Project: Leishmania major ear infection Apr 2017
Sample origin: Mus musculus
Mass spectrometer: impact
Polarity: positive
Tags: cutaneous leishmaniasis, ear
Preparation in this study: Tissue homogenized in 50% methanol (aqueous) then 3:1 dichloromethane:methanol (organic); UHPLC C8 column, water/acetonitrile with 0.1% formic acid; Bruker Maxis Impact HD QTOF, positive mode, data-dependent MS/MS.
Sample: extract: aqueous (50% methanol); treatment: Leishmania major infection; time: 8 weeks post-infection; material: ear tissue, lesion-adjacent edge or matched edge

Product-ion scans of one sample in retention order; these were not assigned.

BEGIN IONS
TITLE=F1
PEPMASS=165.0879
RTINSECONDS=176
84.065 6
84.967 100
95.016 24
100.997 8
102.978 28
103.061 7
104.017 8
105.024 5
111.082 11
115.056 5
118.947 5
120.084 4
120.982 4
128.053 6
131.983 9
133.985 10
134.103 4
134.982 4
136.992 8
END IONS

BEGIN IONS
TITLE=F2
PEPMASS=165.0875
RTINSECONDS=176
74.945 9
77.000 9
84.967 100
86.010 6
86.024 10
91.062 9
93.077 9
95.016 27
100.982 6
102.976 9
103.058 11
104.019 9
113.031 10
115.009 10
116.979 8
120.986 7
131.094 6
134.982 5
135.072 13
139.000 8
142.988 21
144.012 5
147.093 7
148.088 8
148.958 8
149.002 6
162.012 12
END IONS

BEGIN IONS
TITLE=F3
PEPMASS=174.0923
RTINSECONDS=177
81.001 9
82.070 8
82.989 9
86.010 25
95.016 100
99.008 15
107.957 25
108.992 8
111.122 10
115.061 13
116.011 10
116.037 12
117.991 9
119.093 10
122.025 38
128.059 13
130.086 11
133.067 9
134.947 10
135.000 8
139.108 11
141.010 10
143.081 10
150.019 12
152.997 14
161.030 9
171.967 14
174.090 14
END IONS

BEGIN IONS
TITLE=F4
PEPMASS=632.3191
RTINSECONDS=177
76.027 37
81.041 93
81.076 42
83.056 59
83.093 96
84.053 21
91.059 30
95.062 20
105.076 20
107.091 23
109.071 25
109.107 96
111.088 26
129.107 31
130.056 28
139.116 67
142.033 25
147.122 36
151.119 28
155.111 34
175.117 26
181.131 21
193.128 100
225.150 35
293.212 37
307.228 25
308.090 49
325.236 23
END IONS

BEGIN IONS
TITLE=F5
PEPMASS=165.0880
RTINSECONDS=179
79.063 12
81.074 9
84.966 100
85.030 11
86.013 15
86.983 11
91.064 17
93.073 12
95.018 15
97.009 12
102.954 10
103.059 12
107.032 14
107.057 11
107.080 11
110.043 13
113.041 12
116.981 9
120.087 18
120.988 20
121.090 10
123.049 23
138.134 13
142.062 12
151.076 12
151.990 15
153.003 14
153.034 12
END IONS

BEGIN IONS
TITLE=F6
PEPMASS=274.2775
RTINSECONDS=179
75.896 9
88.082 35
93.077 10
95.097 9
106.095 21
133.064 12
134.986 9
136.937 16
144.092 11
145.030 11
150.982 9
172.973 8
172.997 10
190.969 27
194.945 8
210.964 10
214.952 8
216.947 9
221.131 9
225.045 11
227.078 10
234.951 26
236.952 9
247.094 8
252.960 17
255.093 8
256.264 28
274.277 100
END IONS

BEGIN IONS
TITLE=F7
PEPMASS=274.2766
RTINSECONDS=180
77.010 11
84.090 16
88.084 33
97.006 12
97.984 18
102.973 17
103.063 17
119.006 12
129.049 11
132.970 14
138.101 11
155.000 19
157.013 11
162.978 22
168.983 20
169.095 14
171.958 11
182.070 14
183.967 11
193.939 11
229.095 11
234.950 32
255.250 12
256.116 12
265.099 12
265.118 15
269.922 25
274.277 100
END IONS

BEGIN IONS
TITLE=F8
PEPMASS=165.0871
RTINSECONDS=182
77.015 8
79.026 8
83.068 9
83.090 5
84.052 9
84.967 100
86.009 12
95.001 9
95.016 51
96.072 6
97.994 6
102.975 21
107.022 8
119.081 6
120.092 6
120.944 7
120.986 9
125.970 8
126.062 6
127.001 10
130.044 10
134.988 7
141.033 10
142.060 14
146.978 6
147.082 7
149.066 6
151.078 9
END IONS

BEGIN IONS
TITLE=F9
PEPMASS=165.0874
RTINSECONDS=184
79.048 5
84.966 100
86.010 12
87.006 5
91.065 7
95.017 53
96.013 9
97.003 7
102.976 40
111.122 6
116.975 6
118.074 5
118.947 6
120.088 7
120.987 5
121.081 7
122.064 7
123.085 5
125.996 7
133.073 12
136.038 6
138.966 5
145.956 7
151.075 7
152.992 14
153.025 6
156.028 6
163.009 5
END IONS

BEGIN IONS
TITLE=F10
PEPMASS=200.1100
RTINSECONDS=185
77.013 13
86.008 14
97.014 12
106.996 12
107.079 16
108.042 8
108.965 9
109.057 50
120.994 7
125.018 9
128.084 11
128.955 7
145.025 12
156.982 8
167.031 9
167.072 14
174.909 12
174.976 11
176.016 9
176.985 100
179.987 10
183.154 14
192.913 10
192.987 8
194.991 20
196.991 8
198.078 12
200.111 26
END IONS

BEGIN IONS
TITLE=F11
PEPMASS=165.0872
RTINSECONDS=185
77.006 5
79.031 5
80.025 4
84.051 5
84.966 100
86.011 38
92.071 4
93.960 5
95.016 70
100.030 3
102.023 5
102.977 10
103.062 5
106.021 5
110.104 6
114.036 8
114.958 4
116.971 9
117.000 4
120.061 4
120.080 4
120.964 4
124.092 5
125.090 8
136.978 6
147.061 5
151.077 24
161.024 7
END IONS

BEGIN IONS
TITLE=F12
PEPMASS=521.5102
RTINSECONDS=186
75.051 13
81.078 72
88.046 100
95.093 46
98.990 61
105.077 20
116.997 14
125.006 27
131.093 18
140.074 13
172.955 18
173.019 19
184.071 13
185.076 18
199.026 14
218.203 15
225.058 15
247.933 30
299.928 18
337.276 71
338.276 14
339.290 32
342.889 14
350.270 16
354.322 16
417.246 15
448.450 19
507.503 18
END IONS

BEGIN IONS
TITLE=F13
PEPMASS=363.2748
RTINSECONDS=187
80.071 11
84.967 18
86.065 13
91.060 14
96.087 18
98.981 10
102.979 13
117.028 12
138.137 11
138.994 13
140.012 11
153.007 52
154.096 11
155.024 40
167.032 12
171.019 100
183.026 11
218.190 11
234.059 11
239.945 15
251.157 11
258.934 11
260.145 12
284.912 11
293.105 11
297.079 11
329.202 13
335.192 14
END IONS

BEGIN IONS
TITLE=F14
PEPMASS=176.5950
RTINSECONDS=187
77.006 6
79.060 5
86.012 37
92.911 5
95.016 100
97.014 3
103.012 3
104.001 4
104.023 6
106.054 8
112.898 4
121.034 3
132.966 7
134.984 5
137.002 4
141.010 3
142.072 20
142.968 3
146.091 4
147.091 4
148.998 6
150.051 3
151.077 38
152.999 7
159.021 5
168.989 10
171.000 6
173.032 5
END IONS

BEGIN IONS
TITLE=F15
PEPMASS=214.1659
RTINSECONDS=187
75.032 11
75.085 7
77.014 15
79.028 100
80.028 13
81.008 5
84.967 22
85.049 5
89.048 4
93.044 8
95.021 21
95.060 5
95.090 5
96.999 5
97.036 12
102.941 7
102.978 6
108.048 4
113.003 4
117.079 5
135.089 9
137.049 5
142.031 4
159.038 8
168.126 4
168.977 5
171.968 4
203.068 8
END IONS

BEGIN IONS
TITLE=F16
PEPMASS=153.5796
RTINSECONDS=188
75.024 9
79.022 7
85.054 8
85.959 19
86.014 27
95.015 100
95.031 17
97.996 12
103.040 10
104.999 11
108.963 10
109.030 10
109.060 15
109.997 9
110.104 9
114.045 15
116.011 9
117.966 10
123.051 27
127.043 8
136.998 10
138.028 10
138.084 10
142.023 10
END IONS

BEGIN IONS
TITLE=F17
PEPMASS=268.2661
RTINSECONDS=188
79.062 19
80.066 15
81.063 6
81.077 11
82.069 24
84.967 13
91.004 7
93.079 7
95.055 11
95.092 5
96.084 11
98.986 9
102.975 7
106.047 8
120.983 6
136.940 10
146.126 6
178.946 6
185.934 7
197.002 6
198.970 6
210.925 12
221.054 6
232.929 6
238.259 11
239.261 17
250.257 6
268.268 100
END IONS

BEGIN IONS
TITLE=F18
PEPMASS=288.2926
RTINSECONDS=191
81.077 61
82.020 10
82.070 29
83.092 11
91.061 17
93.068 14
97.105 12
109.109 10
118.924 12
136.932 13
138.964 12
157.002 13
176.065 11
190.963 16
199.148 11
202.170 23
217.115 43
237.929 12
238.250 22
240.271 100
242.276 12
252.274 38
266.949 12
268.266 32
269.264 22
270.280 88
271.288 22
288.289 14
END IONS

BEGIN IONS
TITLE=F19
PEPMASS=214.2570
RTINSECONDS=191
75.034 39
77.010 20
77.032 17
77.049 28
79.028 78
80.029 16
84.953 15
84.967 100
87.029 17
93.045 19
95.022 30
95.093 20
102.975 25
106.081 14
132.094 16
154.043 20
176.063 46
178.998 14
179.048 15
181.129 14
193.009 14
194.079 36
194.106 14
200.036 21
209.026 19
209.110 15
212.089 15
214.254 59
END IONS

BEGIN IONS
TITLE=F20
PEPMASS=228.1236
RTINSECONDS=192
158.055 32
176.065 49
181.035 6
183.089 6
192.095 14
194.074 89
195.081 6
199.041 17
199.069 6
200.062 12
209.101 9
216.051 5
217.056 11
217.081 7
217.117 100
218.073 20
223.068 9
225.044 5
226.124 15
END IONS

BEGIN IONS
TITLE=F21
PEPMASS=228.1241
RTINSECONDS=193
140.044 10
158.052 23
176.063 41
177.073 7
178.042 10
179.044 6
181.032 6
182.054 6
183.089 8
185.087 6
192.094 19
194.074 60
195.081 5
199.044 9
200.062 9
202.097 6
209.105 10
217.054 8
217.118 100
218.074 10
218.113 5
END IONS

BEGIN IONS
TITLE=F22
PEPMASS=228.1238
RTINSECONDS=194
118.969 8
140.046 12
158.053 39
176.064 68
192.096 23
194.072 71
198.065 8
200.023 9
200.063 13
206.912 8
209.106 17
215.050 9
216.050 19
217.058 10
217.077 11
217.119 100
218.072 38
226.122 22
END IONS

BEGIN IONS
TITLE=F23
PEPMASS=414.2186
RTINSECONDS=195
79.061 4
85.035 7
86.104 2
91.062 11
92.065 4
94.075 2
103.060 2
105.076 8
107.093 25
117.076 5
119.066 7
119.091 100
120.094 5
135.085 5
136.090 2
142.171 2
190.938 2
217.115 2
225.003 2
246.994 2
275.176 2
292.197 2
349.114 2
374.188 2
395.236 3
404.243 5
404.734 3
414.215 12
END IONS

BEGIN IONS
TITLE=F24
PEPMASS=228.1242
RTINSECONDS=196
93.040 11
109.109 10
119.984 20
140.044 13
149.031 12
158.054 64
160.032 10
167.025 14
176.065 68
183.076 11
194.073 100
200.041 14
204.111 11
209.104 46
212.083 15
215.064 22
216.954 11
217.055 21
217.115 64
218.074 23
226.119 11
END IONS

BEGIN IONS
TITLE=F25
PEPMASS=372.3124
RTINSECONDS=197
81.078 5
84.091 5
85.035 100
91.061 5
105.044 4
108.050 4
124.087 5
125.077 47
126.058 4
134.079 5
144.108 12
176.094 4
178.066 3
190.969 5
208.148 18
209.104 4
209.132 29
216.982 4
218.133 13
219.114 9
258.160 4
268.270 4
275.179 25
292.206 25
293.191 11
302.189 22
358.251 11
372.317 17
END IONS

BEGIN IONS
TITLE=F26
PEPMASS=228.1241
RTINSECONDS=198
82.055 21
92.957 15
116.975 14
118.975 18
131.005 30
131.036 16
137.976 14
140.043 17
145.935 14
156.144 16
158.057 16
163.029 14
164.013 18
176.064 100
183.155 14
191.004 14
192.096 50
193.084 20
194.080 72
198.041 19
209.107 26
212.088 17
215.062 14
216.089 14
217.055 26
217.118 96
217.165 15
226.117 19
END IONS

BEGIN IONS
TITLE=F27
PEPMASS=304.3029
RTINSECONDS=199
91.061 100
92.063 4
136.935 1
154.950 1
172.957 2
190.965 1
212.241 16
213.242 1
284.302 2
304.304 18
END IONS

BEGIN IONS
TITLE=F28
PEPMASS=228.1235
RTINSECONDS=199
79.060 22
81.076 18
84.966 59
97.016 19
117.972 23
118.941 27
120.970 19
121.893 18
123.954 19
128.943 19
140.994 21
143.998 18
155.991 20
158.054 85
174.990 27
176.061 51
177.071 19
194.075 73
196.098 22
197.143 19
198.213 19
198.772 31
199.059 18
205.021 19
211.077 20
211.256 25
217.117 100
221.059 19
END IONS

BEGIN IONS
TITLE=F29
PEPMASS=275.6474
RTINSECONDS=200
79.063 27
81.077 100
86.103 19
91.064 21
93.076 15
95.092 47
104.111 33
105.077 10
109.107 14
117.077 15
119.985 9
125.002 13
133.983 11
149.138 10
151.158 9
154.948 23
165.007 14
165.138 11
166.069 10
172.954 28
174.992 10
184.076 13
190.915 10
190.969 28
234.958 22
261.226 14
272.967 10
274.019 10
END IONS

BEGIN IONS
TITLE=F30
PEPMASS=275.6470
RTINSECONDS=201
79.061 32
81.077 100
86.102 19
91.061 45
93.074 12
95.093 66
104.114 15
105.077 12
107.091 15
118.925 9
119.086 10
121.107 34
125.007 18
131.090 12
133.104 11
137.145 9
157.015 11
159.120 14
162.008 9
173.132 11
174.987 14
184.080 15
187.954 10
190.962 16
216.961 10
234.951 15
258.000 11
259.023 9
END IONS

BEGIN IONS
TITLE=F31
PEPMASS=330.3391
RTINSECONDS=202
79.060 5
81.040 3
83.092 3
88.082 17
91.061 3
93.078 6
98.992 5
102.098 4
106.092 6
107.097 3
125.062 3
136.935 9
143.009 5
154.946 8
165.056 3
172.957 6
190.969 8
192.944 4
194.944 5
216.148 3
246.922 3
256.882 3
276.884 4
277.103 3
286.313 6
312.327 13
316.996 3
330.338 100
END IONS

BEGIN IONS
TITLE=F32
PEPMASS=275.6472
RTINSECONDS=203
75.926 18
79.062 68
81.078 93
93.076 73
95.093 70
102.096 14
104.114 51
105.051 23
107.042 15
107.091 15
109.107 17
118.927 43
121.112 28
124.998 14
132.103 17
133.082 22
136.936 100
149.016 28
154.943 28
172.955 49
184.074 26
188.976 21
190.967 22
194.958 15
195.919 23
210.967 17
234.953 36
252.962 20
END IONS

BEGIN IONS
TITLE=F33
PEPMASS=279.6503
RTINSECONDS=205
79.061 20
81.077 31
86.104 65
91.062 18
93.077 12
95.091 15
98.990 13
104.114 91
105.074 6
112.996 8
118.926 25
125.006 48
131.005 19
136.937 48
149.018 27
154.947 54
162.950 21
172.957 67
180.960 16
184.077 100
190.966 81
198.972 20
216.983 50
217.990 13
228.980 9
234.992 7
240.103 8
246.992 7
END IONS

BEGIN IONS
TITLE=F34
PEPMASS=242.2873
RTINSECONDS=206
83.090 6
84.969 8
85.111 13
91.061 11
93.079 11
98.071 12
102.095 12
107.980 8
112.059 8
117.114 14
121.108 9
136.938 11
148.100 16
171.080 14
190.966 17
200.206 44
201.213 13
210.917 8
228.935 6
231.053 9
242.286 100
END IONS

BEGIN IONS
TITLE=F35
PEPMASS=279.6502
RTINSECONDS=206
79.061 29
81.078 42
83.093 12
86.103 60
91.065 8
93.075 13
95.092 17
98.991 32
104.114 100
112.999 29
118.928 21
119.091 8
125.005 39
131.007 29
136.937 67
149.014 14
154.946 67
172.955 75
180.962 31
184.077 91
190.967 72
198.969 29
208.981 9
216.982 29
240.104 11
246.995 8
254.994 8
263.245 9
END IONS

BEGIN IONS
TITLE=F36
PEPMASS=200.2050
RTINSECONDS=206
81.964 2
83.093 2
88.082 20
102.098 7
108.963 2
109.107 2
116.057 2
116.112 5
119.088 2
131.953 2
132.966 2
144.140 3
147.080 2
156.088 4
157.077 7
157.901 2
158.157 4
161.101 2
165.091 10
166.080 2
174.990 4
176.988 4
177.089 5
177.811 3
180.792 2
185.102 2
192.991 2
200.204 100
END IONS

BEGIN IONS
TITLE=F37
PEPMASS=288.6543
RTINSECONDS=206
79.062 9
81.078 16
82.081 6
86.104 43
87.107 10
94.950 6
98.992 16
102.097 9
102.932 11
104.113 41
118.925 17
125.005 34
135.927 9
136.937 74
149.017 16
154.947 42
166.067 10
172.959 48
180.962 16
184.078 77
190.967 100
192.962 8
198.971 14
208.973 8
210.971 6
216.980 12
240.110 9
258.046 8
END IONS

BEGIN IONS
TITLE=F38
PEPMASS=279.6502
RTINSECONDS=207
79.060 24
81.077 81
83.092 15
86.103 81
91.063 16
95.092 53
98.991 15
102.935 12
104.114 100
112.997 22
118.925 28
125.004 72
131.008 26
136.937 62
149.017 21
154.946 76
162.947 15
172.956 87
180.962 21
184.076 71
190.968 83
198.971 34
199.975 12
208.977 12
210.973 25
216.982 46
228.982 21
245.231 18
END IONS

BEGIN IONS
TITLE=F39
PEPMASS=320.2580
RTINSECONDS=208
81.078 19
86.104 49
102.098 29
104.113 20
106.078 23
121.070 14
125.006 28
126.011 11
134.016 11
136.933 18
140.986 11
153.992 11
154.945 19
168.089 10
184.076 29
190.967 26
199.942 14
201.939 49
226.002 14
233.928 19
234.973 11
254.110 13
256.948 12
257.053 11
260.008 16
273.209 11
318.244 37
320.258 100
END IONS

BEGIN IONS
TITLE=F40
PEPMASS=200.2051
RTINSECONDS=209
81.077 3
83.093 5
84.968 3
86.102 3
88.083 2
89.088 2
95.090 4
96.098 4
96.946 3
102.100 10
103.101 4
108.973 4
116.115 4
125.011 6
132.011 6
135.938 2
146.017 5
146.944 4
156.089 3
165.089 8
176.983 6
177.088 4
183.008 4
200.206 100
END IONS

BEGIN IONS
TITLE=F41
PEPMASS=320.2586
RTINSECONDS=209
79.060 23
81.075 13
86.104 67
97.004 14
109.109 14
118.928 17
132.097 18
138.938 17
145.063 13
154.947 19
161.988 14
163.038 13
168.084 13
168.988 13
172.957 67
176.034 13
176.932 13
184.079 34
190.967 26
200.951 14
201.937 43
208.940 17
232.951 13
258.024 49
260.001 18
274.973 17
318.244 100
320.263 51
END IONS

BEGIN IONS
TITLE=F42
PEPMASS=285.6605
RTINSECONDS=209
81.079 7
86.104 41
87.106 11
98.991 16
104.113 100
112.999 16
118.927 17
125.007 14
131.007 18
136.936 22
137.943 6
139.040 11
149.017 12
154.946 39
156.976 6
162.955 6
172.955 44
180.961 17
184.079 49
189.959 6
190.967 50
198.971 28
210.973 9
216.982 26
217.992 14
228.981 19
231.930 6
234.992 6
END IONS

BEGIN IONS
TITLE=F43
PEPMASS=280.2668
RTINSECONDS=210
79.062 28
81.077 31
86.105 27
91.061 13
95.055 9
95.093 30
104.115 28
105.074 7
107.094 10
109.110 11
118.927 22
125.005 22
131.006 13
136.937 60
149.026 10
154.946 93
172.957 76
174.994 7
180.961 9
184.077 26
190.968 100
198.969 14
210.921 11
216.979 13
228.984 19
239.136 7
245.232 11
246.996 8
END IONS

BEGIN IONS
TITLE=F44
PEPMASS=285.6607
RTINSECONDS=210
81.079 10
85.112 10
86.104 100
95.090 19
104.114 64
112.998 25
118.927 24
125.005 44
131.007 32
136.935 63
139.040 11
145.182 12
149.018 37
154.947 70
157.113 13
162.948 19
172.959 72
184.077 99
190.966 56
192.966 15
198.973 25
199.945 10
208.976 12
210.974 23
216.980 41
240.078 11
240.105 16
251.743 15
END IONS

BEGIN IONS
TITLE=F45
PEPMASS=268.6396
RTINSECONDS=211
81.076 9
86.104 26
98.989 17
104.113 100
112.993 30
117.001 16
118.926 15
124.027 12
125.006 50
131.010 23
136.874 12
136.934 42
149.019 17
154.945 44
156.989 11
172.958 68
173.929 16
174.937 9
182.922 10
184.078 78
185.085 15
190.966 41
192.961 11
198.970 42
213.960 12
216.984 49
228.945 11
228.983 17
END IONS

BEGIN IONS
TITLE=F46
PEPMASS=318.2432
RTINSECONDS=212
81.014 7
91.062 19
97.112 6
104.114 18
105.089 7
128.005 7
136.936 8
150.005 6
154.922 9
158.996 6
172.953 14
181.969 6
184.073 12
190.915 6
190.963 9
197.928 6
199.940 13
201.937 9
216.982 7
224.110 6
231.941 12
234.071 7
236.961 6
260.001 7
306.150 7
314.031 10
316.224 17
318.243 100
END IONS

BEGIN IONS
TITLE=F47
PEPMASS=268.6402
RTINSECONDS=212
74.982 10
81.076 22
86.103 27
104.114 54
105.076 22
125.011 14
135.930 12
136.938 55
137.038 13
143.003 11
146.998 11
154.948 57
164.993 12
171.952 10
172.959 100
173.924 13
180.958 18
184.079 51
190.968 41
192.919 14
192.964 10
211.940 10
213.941 11
216.977 20
226.948 11
230.940 10
239.063 10
243.074 11
END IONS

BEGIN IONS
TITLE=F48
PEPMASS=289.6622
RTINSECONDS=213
86.103 85
93.076 24
98.992 29
104.114 100
112.993 23
116.991 34
118.926 22
125.007 37
131.008 20
136.936 50
154.946 54
162.951 28
172.956 63
173.926 19
174.932 20
174.994 19
184.076 87
185.080 14
190.967 79
198.969 30
208.977 24
210.970 18
212.943 14
216.981 32
249.187 16
256.023 17
259.013 14
269.015 17
END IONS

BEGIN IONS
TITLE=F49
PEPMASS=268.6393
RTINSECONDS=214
81.077 14
82.080 10
85.111 24
86.104 17
95.070 10
98.991 11
104.114 23
118.097 11
118.925 40
125.005 17
131.006 14
136.932 15
137.944 11
138.970 14
148.009 11
154.947 61
161.019 10
165.036 11
172.957 78
184.076 31
188.933 11
190.966 100
198.969 18
215.957 13
216.979 52
228.983 13
234.985 10
246.955 13
END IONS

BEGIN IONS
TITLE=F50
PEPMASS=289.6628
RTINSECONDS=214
81.078 18
86.103 42
91.059 10
93.068 9
95.091 10
98.992 30
104.113 100
105.115 10
112.997 10
115.058 12
125.004 34
128.988 12
131.007 30
133.048 9
136.937 31
145.025 10
149.018 16
154.947 36
172.956 58
184.076 38
185.089 9
190.932 10
190.968 56
198.972 26
199.946 24
216.983 26
256.025 9
258.023 10
END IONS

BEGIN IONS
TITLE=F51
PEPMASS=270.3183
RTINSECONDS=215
79.060 1
85.107 4
86.091 1
86.107 1
92.955 1
99.987 1
104.113 2
107.088 1
114.980 1
118.925 3
133.073 1
136.935 6
154.947 12
158.974 1
172.957 9
174.938 1
175.969 1
176.943 1
184.928 1
190.967 8
195.001 1
198.974 2
203.024 1
215.185 1
219.875 1
228.986 2
262.912 1
270.319 100
END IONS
